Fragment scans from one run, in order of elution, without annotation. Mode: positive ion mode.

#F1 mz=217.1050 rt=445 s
217.106,100
195.016,11
193.016,14
180.115,17
178.115,14
176.971,15
173.052,13
171.005,13
156.975,13
133.061,16

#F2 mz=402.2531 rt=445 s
402.255,100
388.234,32
387.239,12
373.219,21
372.212,44
367.192,22
344.177,10
316.143,14
201.138,10
187.122,15

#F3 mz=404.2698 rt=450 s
404.270,100
402.250,13
389.244,16
388.239,39
373.212,8
372.215,15
367.194,10
346.192,14
202.133,9
187.113,12

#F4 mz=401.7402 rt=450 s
389.237,48
388.237,100
373.204,27
372.215,25
367.206,25
346.188,29
344.175,20
332.176,38
187.122,41
185.111,20

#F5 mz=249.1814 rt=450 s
249.181,100
245.097,18
237.103,12
236.080,28
192.192,15
191.032,8
188.997,12
157.964,10
133.042,11
126.973,8

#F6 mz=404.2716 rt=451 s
404.268,100
402.249,25
388.240,36
387.232,13
372.216,19
367.206,19
367.183,26
332.175,12
187.124,20
172.101,18

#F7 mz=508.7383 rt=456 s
508.734,23
506.337,22
506.308,16
505.333,20
453.002,15
355.194,16
313.276,23
309.091,17
308.092,100
184.073,81

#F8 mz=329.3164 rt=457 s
329.317,51
313.248,2
310.915,2
270.269,2
269.265,13
268.263,100
201.170,2
170.960,2
111.122,2
97.101,3

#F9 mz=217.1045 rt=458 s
217.104,100
194.985,8
183.017,7
177.007,12
176.975,9
166.001,6
139.053,10
135.925,11
134.896,12
116.950,6

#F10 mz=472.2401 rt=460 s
472.240,24
464.235,7
463.730,14
463.233,30
398.708,8
308.089,17
184.073,100
179.049,10
177.031,7
81.034,7

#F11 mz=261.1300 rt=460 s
261.130,100
255.004,12
246.963,12
197.955,12
195.016,10
158.993,11
158.069,11
149.015,11
144.998,14
84.959,12

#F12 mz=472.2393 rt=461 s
472.238,50
464.233,12
463.734,41
463.233,81
308.090,57
233.058,9
185.075,12
184.073,100
179.048,19
76.022,7

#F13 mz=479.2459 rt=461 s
479.249,45
471.244,12
470.246,51
435.312,11
313.274,15
308.090,45
184.073,100
179.051,30
162.022,13
130.048,12

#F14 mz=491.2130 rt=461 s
491.210,100
489.299,14
482.213,29
478.322,22
364.047,22
346.028,19
214.990,13
184.072,67
183.005,17
136.060,16

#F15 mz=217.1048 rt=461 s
217.104,100
192.011,16
178.117,9
178.076,10
177.006,13
142.958,10
135.921,8
135.007,13
133.927,14
131.002,14

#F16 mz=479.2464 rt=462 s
479.248,12
470.747,21
470.241,58
449.397,13
354.192,11
308.089,35
185.077,14
184.072,100
179.048,19
142.023,14

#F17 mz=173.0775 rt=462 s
173.077,100
169.000,12
155.973,9
152.045,8
150.000,9
149.956,6
138.961,8
132.960,6
131.930,8
104.986,11

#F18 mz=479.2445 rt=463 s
479.250,25
471.738,9
470.744,26
470.243,59
399.722,9
308.092,60
233.064,17
184.074,100
179.049,49
162.024,14

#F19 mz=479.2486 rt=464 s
471.246,18
470.747,33
470.245,69
468.193,13
308.092,69
185.074,12
184.073,100
179.047,33
162.019,13
76.020,12

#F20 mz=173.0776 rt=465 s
173.079,100
168.978,11
137.962,10
133.931,13
132.004,12
131.934,10
125.962,24
112.939,8
110.974,9
106.969,7

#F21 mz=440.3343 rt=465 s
440.338,100
437.205,9
437.070,9
348.057,8
297.239,8
218.041,8
184.075,7
145.051,11
127.008,8
85.024,10

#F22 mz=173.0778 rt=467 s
173.078,100
168.992,6
159.954,7
155.977,11
141.961,12
131.932,22
131.010,5
130.057,6

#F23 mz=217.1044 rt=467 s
217.104,100
175.903,8
174.958,8
163.131,9
159.011,8
139.000,12
137.051,10
135.928,25
133.961,8
98.988,10

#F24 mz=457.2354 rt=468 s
457.233,100
455.193,7
393.210,10
392.713,12
341.702,9
341.207,6
308.090,4
240.098,4
184.074,87
111.047,5

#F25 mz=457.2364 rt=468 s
457.234,100
455.704,4
419.720,6
392.715,18
392.683,4
383.707,7
368.152,7
341.196,7
185.075,5
184.073,64

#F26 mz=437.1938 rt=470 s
437.194,100
414.940,4
371.704,5
371.413,5
365.700,11
282.280,5
184.074,10
142.025,18
130.049,6
111.044,6

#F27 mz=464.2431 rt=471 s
464.244,100
400.225,8
399.717,7
391.217,10
390.710,12
308.088,8
186.085,7
184.072,87
144.012,7
84.044,11

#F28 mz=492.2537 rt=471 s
492.260,6
484.264,4
483.250,22
308.091,31
233.058,6
185.078,3
184.072,100
179.047,22
162.023,4
124.999,5

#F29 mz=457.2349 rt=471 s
457.238,76
454.323,14
419.725,12
391.196,11
383.704,36
341.205,14
191.115,13
184.072,100
125.001,18
84.042,17

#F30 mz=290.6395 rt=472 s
254.115,51
210.966,55
198.966,75
192.958,64
184.074,100
162.946,58
157.010,53
156.894,53
136.929,74
104.109,71

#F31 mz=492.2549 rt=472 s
490.212,8
483.753,13
483.252,48
308.090,56
185.076,9
184.073,100
179.048,19
162.021,11
125.000,8
76.021,8

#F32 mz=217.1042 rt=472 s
217.103,100
191.000,13
174.997,8
170.107,11
151.012,8
146.999,10
133.932,8
125.997,11
116.003,8
84.959,12

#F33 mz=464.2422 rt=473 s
464.242,86
432.726,7
391.721,9
390.715,15
348.204,9
240.097,10
185.077,12
184.073,100
142.031,12
76.021,7

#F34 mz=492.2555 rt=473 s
492.258,16
483.254,24
418.730,8
308.091,30
233.057,8
185.078,10
184.073,100
179.050,13
162.020,10
124.999,9

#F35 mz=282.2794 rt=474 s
282.278,100
264.264,14
252.274,15
251.778,8
240.108,10
214.935,8
182.012,10
136.933,8
135.122,9
85.099,8

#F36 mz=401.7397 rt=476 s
391.719,15
385.357,15
368.197,50
367.193,100
333.773,14
319.975,14
179.083,15
163.095,20
161.131,14
91.054,15

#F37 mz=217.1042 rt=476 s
217.103,100
196.123,13
196.023,5
182.036,8
156.980,5
140.002,7
132.979,6
129.998,7
128.994,8
98.988,7

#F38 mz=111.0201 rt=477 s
107.014,35
106.014,22
100.013,71
99.012,53
98.011,24
97.009,100
93.022,29
88.003,46
87.004,96
78.998,25

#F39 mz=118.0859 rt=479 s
118.084,100
113.034,8
107.024,5
104.934,5
98.975,4
94.950,9
76.932,10

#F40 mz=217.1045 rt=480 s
217.103,100
195.019,8
184.013,9
175.100,8
164.111,10
161.968,8
158.016,7
137.921,7
132.957,8
100.991,7

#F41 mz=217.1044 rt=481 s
217.103,100
215.084,10
214.016,13
207.076,14
182.942,10
176.977,11
176.952,13
173.046,13
133.930,12
98.973,10

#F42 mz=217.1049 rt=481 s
217.105,100
203.062,7
196.111,12
194.992,7
174.981,8
174.902,12
140.982,8
134.996,8
132.955,8
126.968,7

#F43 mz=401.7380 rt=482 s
401.737,43
400.187,19
394.859,19
368.196,31
367.193,100
363.250,26
360.841,25
335.160,17
249.082,26
184.075,23

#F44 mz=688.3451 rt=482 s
688.345,100
670.343,24
653.326,14
605.303,17
604.306,23
395.025,13
386.281,18
385.271,26
184.074,58
79.055,14

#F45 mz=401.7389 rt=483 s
401.733,43
389.251,26
382.744,29
371.260,43
368.202,17
367.194,100
343.130,27
279.155,18
179.026,18
171.010,18

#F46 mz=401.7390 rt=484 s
400.212,14
399.714,20
378.708,14
371.273,15
368.198,30
367.190,100
287.107,14
203.177,15
110.978,15
88.038,14

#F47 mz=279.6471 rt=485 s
241.101,13
240.100,100
233.944,9
184.073,49
154.940,9
148.900,8
136.928,11
127.889,10
125.002,9
86.097,19

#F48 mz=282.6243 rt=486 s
228.978,51
210.970,60
198.087,49
192.968,83
192.955,92
192.919,44
172.000,46
136.933,100
135.002,50
81.068,74

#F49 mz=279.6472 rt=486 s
271.144,24
252.957,20
250.104,22
241.102,40
240.100,100
184.073,44
169.094,19
154.942,38
136.933,32
118.923,23

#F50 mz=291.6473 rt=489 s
280.898,52
270.999,45
262.125,85
249.137,58
240.099,100
226.947,53
215.022,56
189.997,59
184.074,82
182.909,50

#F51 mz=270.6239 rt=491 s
229.979,18
213.938,15
210.967,64
198.982,15
192.956,79
191.075,18
154.944,75
137.936,28
136.930,100
118.921,29

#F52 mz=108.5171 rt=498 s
98.950,12
96.007,15
87.004,93
82.996,26
78.001,100

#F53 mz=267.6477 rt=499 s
240.100,100
184.074,41
181.030,11
166.062,12
162.946,20
136.930,14
124.999,12
118.922,13
95.084,9
86.095,14

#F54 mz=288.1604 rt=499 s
286.158,18
277.154,73
268.151,42
241.106,9
240.099,100
184.072,85
167.045,10
158.041,17
125.003,13
104.109,20

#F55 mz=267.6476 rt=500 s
241.099,15
240.099,100
184.073,96
180.953,11
168.981,11
162.953,15
136.932,13
131.002,17
124.998,33
112.992,20

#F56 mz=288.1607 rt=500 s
277.156,100
268.147,40
240.099,97
230.987,14
184.074,98
182.030,16
181.024,17
180.959,31
118.923,14
112.994,33

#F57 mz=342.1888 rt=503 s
342.191,100
313.277,6
284.038,6
240.098,9
223.079,6
214.065,6
206.050,11
184.073,83
163.017,8
142.031,12

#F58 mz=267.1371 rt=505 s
256.126,25
210.971,16
192.956,43
190.974,13
172.949,21
154.942,49
136.930,100
118.919,65
117.074,12
98.984,14

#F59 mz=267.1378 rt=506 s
265.137,43
240.097,17
228.982,24
220.904,18
192.952,23
184.072,31
154.944,76
136.930,100
118.918,31
104.107,21

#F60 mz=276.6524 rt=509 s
268.720,34
256.004,46
254.028,31
240.092,43
234.990,43
230.945,40
213.942,46
184.075,100
172.828,46
130.024,36

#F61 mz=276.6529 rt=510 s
275.145,79
275.117,40
268.158,30
256.004,50
251.896,29
240.106,30
184.073,100
162.944,48
159.055,32
85.102,29

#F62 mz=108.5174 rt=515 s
96.011,86
93.021,83
92.001,100
87.005,69
78.000,69
77.005,86

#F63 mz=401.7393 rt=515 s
390.256,10
389.760,10
368.197,13
367.195,100
274.134,10
210.975,18
184.074,22
179.972,10
158.061,9
137.067,11

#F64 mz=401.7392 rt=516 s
393.234,12
391.220,12
389.279,15
379.260,18
368.193,32
367.193,100
184.074,20
127.056,12
110.974,13
86.060,14

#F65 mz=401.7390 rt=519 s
401.741,57
399.756,18
371.245,13
368.197,16
367.195,100
362.405,16
349.880,13
196.933,15
192.962,14
136.932,19

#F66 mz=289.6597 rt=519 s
288.141,23
275.992,13
256.000,28
240.103,100
237.996,16
195.064,13
184.068,17
181.026,20
125.000,29
123.079,13

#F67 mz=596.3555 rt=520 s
596.361,76
581.467,4
521.204,3
503.185,15
297.108,3
210.968,5
185.078,4
184.073,100
125.979,3
124.998,3

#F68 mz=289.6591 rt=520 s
280.134,35
256.018,38
256.006,29
252.955,31
240.098,100
206.926,26
196.931,28
184.072,68
170.914,25
112.995,34

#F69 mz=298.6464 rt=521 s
296.301,71
280.861,58
272.130,100
210.144,52
198.969,66
184.078,56
154.940,100
136.929,89
109.103,79
83.087,48

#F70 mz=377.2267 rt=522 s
377.229,100
375.247,5
354.224,6
332.152,7
240.111,5
225.047,5
214.143,5
185.076,5
184.073,84
124.998,11

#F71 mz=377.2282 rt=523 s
377.227,79
361.164,4
340.104,6
312.159,7
254.176,7
199.152,5
184.072,100
184.034,4
134.999,4
124.999,9

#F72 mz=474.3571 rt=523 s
474.359,100
462.745,7
428.187,10
405.163,10
387.145,6
184.072,6
144.100,10
136.063,6
133.097,9
85.029,9

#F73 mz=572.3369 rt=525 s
572.334,100
570.344,18
443.294,17
425.282,18
205.066,17
184.075,38
179.046,19
162.022,15
130.051,15
76.022,19

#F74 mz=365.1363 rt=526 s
365.134,100
363.214,10
345.694,7
322.146,6
236.826,6
227.044,8
210.935,7
184.074,15
100.991,6
91.055,5

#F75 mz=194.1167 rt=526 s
194.115,100
177.111,11
171.985,8
164.092,12
159.136,8
156.900,12
154.983,8
154.920,8
154.064,11
135.042,33

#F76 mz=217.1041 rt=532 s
217.102,100
205.021,14
203.138,12
192.966,12
143.954,9
135.926,12
133.971,15
133.927,13
129.072,12
107.855,13

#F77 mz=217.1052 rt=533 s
217.103,100
210.925,6
174.960,13
169.954,7
158.011,7
143.959,7
137.096,8
133.936,9
125.026,6
116.107,7

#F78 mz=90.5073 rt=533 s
88.004,43
87.004,100
83.996,8
82.994,6
80.008,5
77.999,34

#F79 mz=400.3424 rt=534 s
400.343,100
379.256,9
367.197,43
341.271,25
337.204,16
210.969,18
206.118,8
184.072,25
96.056,9
85.029,25

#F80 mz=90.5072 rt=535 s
89.005,13
88.006,10
87.004,100
79.020,12
78.998,9
77.995,13

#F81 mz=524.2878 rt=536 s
524.287,52
522.328,14
521.345,11
459.775,12
451.261,9
450.764,26
419.226,8
283.087,7
185.079,6
184.073,100

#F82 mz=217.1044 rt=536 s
217.106,100
193.005,8
192.905,7
177.112,7
162.984,8
153.938,12
149.048,9
135.963,7
135.926,7
91.054,18

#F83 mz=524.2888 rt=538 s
524.292,28
522.345,14
450.766,23
449.195,15
222.936,10
199.044,10
184.072,100
179.042,12
165.094,13
135.033,11

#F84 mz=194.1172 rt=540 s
194.119,100
192.001,7
190.916,7
188.956,9
181.007,11
170.012,14
135.044,22
113.939,6
98.985,6
82.982,7

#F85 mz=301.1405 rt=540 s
301.138,100
297.055,7
282.185,11
279.941,6
276.124,7
271.151,7
237.183,6
191.031,8
141.001,8
76.025,11

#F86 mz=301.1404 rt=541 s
301.140,100
279.055,5
258.285,5
210.966,4
210.909,4
185.982,4
184.073,4
174.949,4
133.973,4
107.070,4

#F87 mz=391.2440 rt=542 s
391.243,100
389.240,8
371.776,14
371.264,19
264.199,8
225.051,7
208.169,6
184.074,86
162.946,6
104.108,6

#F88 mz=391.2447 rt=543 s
391.243,100
371.264,30
362.259,11
313.273,8
297.084,9
278.964,9
258.038,9
184.071,66
165.133,8
124.998,10

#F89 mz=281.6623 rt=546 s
241.104,14
240.099,100
200.869,11
184.072,88
156.893,13
150.026,11
136.931,22
125.000,14
118.923,9
86.095,13

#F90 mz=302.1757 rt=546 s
300.176,11
299.674,23
292.170,12
291.169,100
282.165,37
281.891,9
240.097,36
184.073,41
166.065,11
124.998,15

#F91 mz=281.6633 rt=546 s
264.964,18
259.899,10
241.103,33
240.098,100
184.073,73
162.947,12
118.928,18
112.991,12
104.105,13
86.095,32

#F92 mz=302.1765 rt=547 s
292.687,17
291.170,47
282.164,100
240.099,84
184.074,52
181.030,31
162.945,14
158.039,12
125.000,23
86.098,17

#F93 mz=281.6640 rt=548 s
261.262,17
259.907,19
242.282,18
240.100,100
192.921,17
192.872,16
174.895,24
154.943,22
130.029,16
88.040,17

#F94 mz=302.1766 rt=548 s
299.675,58
291.172,54
282.164,100
281.850,29
241.094,26
240.095,40
212.238,31
184.072,29
136.927,29
125.101,33

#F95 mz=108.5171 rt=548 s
99.948,67
99.013,100
96.010,91
87.003,100
77.000,94

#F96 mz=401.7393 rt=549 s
401.739,31
389.257,58
379.247,32
371.764,25
371.252,24
369.178,19
368.199,16
367.194,100
184.066,20
125.001,19

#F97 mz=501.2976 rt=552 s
501.302,26
462.263,14
461.261,100
443.253,16
382.303,8
342.307,8
341.304,26
195.004,11
184.075,7
154.944,7

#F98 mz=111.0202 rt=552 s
107.027,22
106.015,50
100.011,43
98.008,30
97.008,75
96.008,34
90.997,22
88.005,100
87.005,88
79.000,59

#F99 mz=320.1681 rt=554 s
308.663,100
291.165,50
274.188,52
260.109,36
257.997,44
240.105,78
184.069,45
162.948,72
155.077,54
137.133,47

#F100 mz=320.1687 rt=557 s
309.160,94
302.186,96
296.066,57
291.169,100
282.181,64
251.023,62
198.972,85
162.947,87
151.095,68
77.040,81

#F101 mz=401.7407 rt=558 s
401.741,42
390.259,17
389.761,17
380.239,18
379.248,30
371.754,20
371.252,25
368.194,36
367.193,100
184.076,31

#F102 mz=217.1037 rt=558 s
217.104,100
192.967,8
176.954,6
174.951,13
156.889,6
153.946,12
153.019,5
133.936,9
131.976,6

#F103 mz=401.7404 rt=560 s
399.315,25
399.270,30
390.266,33
380.018,23
379.250,24
367.195,100
264.265,31
184.071,52
172.030,27
85.028,22

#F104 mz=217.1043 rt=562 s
217.105,100
196.110,15
194.114,6
182.078,6
173.964,6
149.011,10
136.930,6
133.930,7
133.083,5
93.069,5

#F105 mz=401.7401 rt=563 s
399.308,20
399.250,16
390.253,17
389.262,57
388.261,23
379.246,32
368.199,30
367.191,100
341.230,16
184.075,54

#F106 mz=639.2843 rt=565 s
639.279,100
585.834,6
495.241,13
477.229,22
373.030,7
335.000,8
210.968,8
192.958,20
184.075,9
136.931,8

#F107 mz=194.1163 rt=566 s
194.115,100
189.115,9
146.997,11
136.056,10
135.042,23
135.001,10
116.989,13
113.945,9
97.992,8
84.937,12

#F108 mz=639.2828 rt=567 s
639.279,50
636.422,7
477.235,13
391.025,5
316.989,5
210.966,6
192.957,9
185.076,10
184.074,100
124.992,5

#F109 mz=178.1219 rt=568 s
178.121,100
134.923,9
128.044,15
126.968,8
119.049,30

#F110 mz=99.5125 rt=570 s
98.007,37
97.009,100
91.026,39
90.946,25
89.005,33
84.995,29
82.996,55
78.000,27

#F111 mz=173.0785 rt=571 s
173.081,100
159.949,10
154.968,6
149.941,13
147.006,8
130.063,8
125.983,7

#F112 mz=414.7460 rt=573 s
414.749,42
372.271,29
371.763,23
371.268,100
367.191,45
338.209,29
337.205,49
319.193,42
136.928,35
86.097,25

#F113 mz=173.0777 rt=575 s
173.077,100
152.964,8
151.079,10
150.990,9
150.967,8
149.963,15
142.954,8
132.964,12
131.926,9
93.004,15

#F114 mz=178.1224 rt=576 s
178.125,100
161.946,10
160.970,14
159.011,12
136.097,9
135.929,9
133.003,6
117.961,8
109.077,15

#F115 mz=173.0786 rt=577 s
173.076,100
164.082,8
163.905,14
156.831,5
155.986,8
151.940,14
140.895,9
132.007,7
129.050,8
110.911,7

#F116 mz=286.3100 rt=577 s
286.310,100
284.334,46
243.888,16
229.094,12
215.895,10
150.973,10
139.005,19
123.113,14
112.995,12
89.058,10

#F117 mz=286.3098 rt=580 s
286.310,100
284.338,10
281.839,7
261.885,5
220.879,9
203.865,5
199.079,5
177.880,5
171.174,5
132.088,7

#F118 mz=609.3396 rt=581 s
609.338,100
607.380,9
467.376,7
426.325,10
425.322,43
409.743,6
383.172,7
341.178,7
308.083,9
184.073,63

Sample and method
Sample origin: Mus musculus
Mass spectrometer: maXis
Title: CalTech murine model autism study
Accession: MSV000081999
